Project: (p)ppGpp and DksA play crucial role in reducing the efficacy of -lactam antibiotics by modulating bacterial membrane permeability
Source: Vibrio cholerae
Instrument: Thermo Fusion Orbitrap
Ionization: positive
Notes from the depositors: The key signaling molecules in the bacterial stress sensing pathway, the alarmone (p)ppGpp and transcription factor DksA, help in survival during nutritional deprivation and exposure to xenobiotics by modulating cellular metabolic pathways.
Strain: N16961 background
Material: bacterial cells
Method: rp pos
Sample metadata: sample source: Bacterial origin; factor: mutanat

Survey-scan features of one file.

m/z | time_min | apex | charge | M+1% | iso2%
185.0961 | 9.27 | 1.7e4 | - | - | -
241.1799 | 9.27 | 1.6e4 | - | - | -
243.1356 | 9.27 | 1.6e4 | - | - | -
109.0761 | 9.27 | 1.2e4 | - | - | -
504.3062 | 9.27 | 1.1e4 | - | - | -
302.1444 | 9.27 | 9.8e3 | - | - | -
247.2268 | 9.27 | 8.1e3 | - | - | -
121.1013 | 9.30 | 2.1e4 | - | - | -
207.1377 | 9.30 | 1.8e4 | - | - | -
229.1799 | 9.30 | 1.1e4 | - | - | -
174.1278 | 9.30 | 9.5e3 | - | - | -
245.1148 | 9.33 | 3.5e4 | - | - | -
372.3190 | 9.33 | 1.4e4 | - | - | -
313.1987 | 9.33 | 1.1e4 | - | - | -
213.1486 | 9.33 | 9.3e3 | - | - | -
371.1629 | 9.33 | 8.1e3 | - | - | -
249.1487 | 9.36 | 4.0e4 | - | - | -
177.1274 | 9.36 | 3.7e4 | - | - | -
205.1223 | 9.36 | 2.9e4 | - | - | -
263.1641 | 9.36 | 1.6e4 | - | - | -
691.5103 | 9.36 | 8.6e3 | - | - | -
467.1592 | 9.41 | 1.6e4 | - | - | -
658.4762 | 9.44 | 3.9e4 | - | - | -
437.3121 | 9.44 | 3.5e4 | - | - | -
172.1696 | 9.44 | 1.5e4 | - | - | -
214.2529 | 9.47 | 2.9e4 | - | - | -
183.0805 | 9.47 | 2.7e4 | - | - | -
393.1886 | 9.47 | 2.5e4 | - | - | -
263.0562 | 9.47 | 2.4e4 | - | - | -
553.3711 | 9.47 | 8.9e3 | - | - | -
257.1148 | 9.50 | 4.0e4 | - | - | -
115.1119 | 9.50 | 3.8e4 | - | - | -
87.0442 | 9.50 | 3.0e4 | - | - | -
165.1274 | 9.53 | 2.9e4 | - | - | -
263.1253 | 9.53 | 2.3e4 | - | - | -
203.1067 | 9.53 | 1.7e4 | - | - | -
223.1304 | 9.53 | 1.1e4 | - | - | -
321.1310 | 9.56 | 3.6e4 | - | - | -
162.9914 | 9.56 | 2.9e4 | - | - | -
237.1853 | 9.56 | 2.0e4 | - | - | -
147.1200 | 9.56 | 1.6e4 | - | - | -
277.0719 | 9.56 | 1.5e4 | - | - | -
303.2895 | 9.56 | 1.4e4 | - | - | -
268.1543 | 9.56 | 1.2e4 | - | - | -
206.1024 | 9.56 | 1.2e4 | - | - | -
501.3761 | 9.56 | 1.2e4 | - | - | -
496.4208 | 9.56 | 1.1e4 | - | - | -
407.3016 | 9.59 | 4.5e4 | - | - | -
255.0588 | 9.59 | 3.4e4 | - | - | -
325.2714 | 9.59 | 2.0e4 | - | - | -
219.1381 | 9.59 | 1.9e4 | - | - | -
167.1431 | 9.59 | 1.9e4 | - | - | -
478.3679 | 9.59 | 1.8e4 | - | - | -
312.2171 | 9.59 | 1.5e4 | - | - | -
245.1511 | 9.59 | 1.5e4 | - | - | -
208.1543 | 9.59 | 1.2e4 | - | - | -
289.1799 | 9.59 | 1.2e4 | - | - | -
457.3499 | 9.59 | 1.1e4 | - | - | -
120.9809 | 9.59 | 1.0e4 | - | - | -
349.1809 | 9.59 | 8.7e3 | - | - | -
249.1489 | 9.62 | 3.4e4 | - | - | -
293.1360 | 9.62 | 2.5e4 | - | - | -
259.1302 | 9.62 | 2.1e4 | - | - | -
141.0911 | 9.62 | 1.9e4 | - | - | -
215.1642 | 9.62 | 1.7e4 | - | - | -
140.9525 | 9.62 | 1.1e4 | - | - | -
107.9669 | 9.62 | 1.0e4 | - | - | -
245.0785 | 9.62 | 9.6e3 | - | - | -
305.1750 | 9.62 | 9.4e3 | - | - | -
448.1170 | 9.62 | 9.0e3 | - | - | -
123.0034 | 9.62 | 8.9e3 | - | - | -
103.9782 | 9.62 | 8.1e3 | - | - | -
341.2664 | 9.62 | 7.6e3 | - | - | -
239.1252 | 9.65 | 2.0e4 | - | - | -
287.1622 | 9.65 | 1.4e4 | - | - | -
339.2895 | 9.65 | 8.9e3 | - | - | -
237.1489 | 9.68 | 3.3e4 | - | - | -
189.1274 | 9.68 | 2.4e4 | - | - | -
251.1615 | 9.68 | 1.6e4 | - | - | -
259.1666 | 9.68 | 1.2e4 | - | - | -
556.5300 | 9.71 | 3.2e4 | - | - | -
353.2662 | 9.71 | 2.5e4 | - | - | -
207.1377 | 9.71 | 2.2e4 | - | - | -
763.5065 | 9.71 | 1.7e4 | - | - | -
285.1445 | 9.71 | 1.5e4 | - | - | -
221.1173 | 9.71 | 1.4e4 | - | - | -
229.1798 | 9.71 | 9.9e3 | - | - | -
81.0171 | 9.71 | 9.2e3 | - | - | -
255.1355 | 9.74 | 2.9e4 | - | - | -
253.1802 | 9.74 | 2.1e4 | - | - | -
275.1617 | 9.74 | 1.6e4 | - | - | -
816.4469 | 9.74 | 1.2e4 | - | - | -
162.9737 | 9.74 | 1.1e4 | - | - | -
392.2877 | 9.74 | 8.6e3 | - | - | -
237.1458 | 9.77 | 2.5e4 | - | - | -
367.2819 | 9.77 | 2.1e4 | - | - | -
270.2792 | 9.77 | 1.6e4 | - | - | -
806.4186 | 9.77 | 1.3e4 | - | - | -
242.2478 | 9.77 | 1.0e4 | - | - | -
213.1250 | 9.80 | 2.9e4 | - | - | -
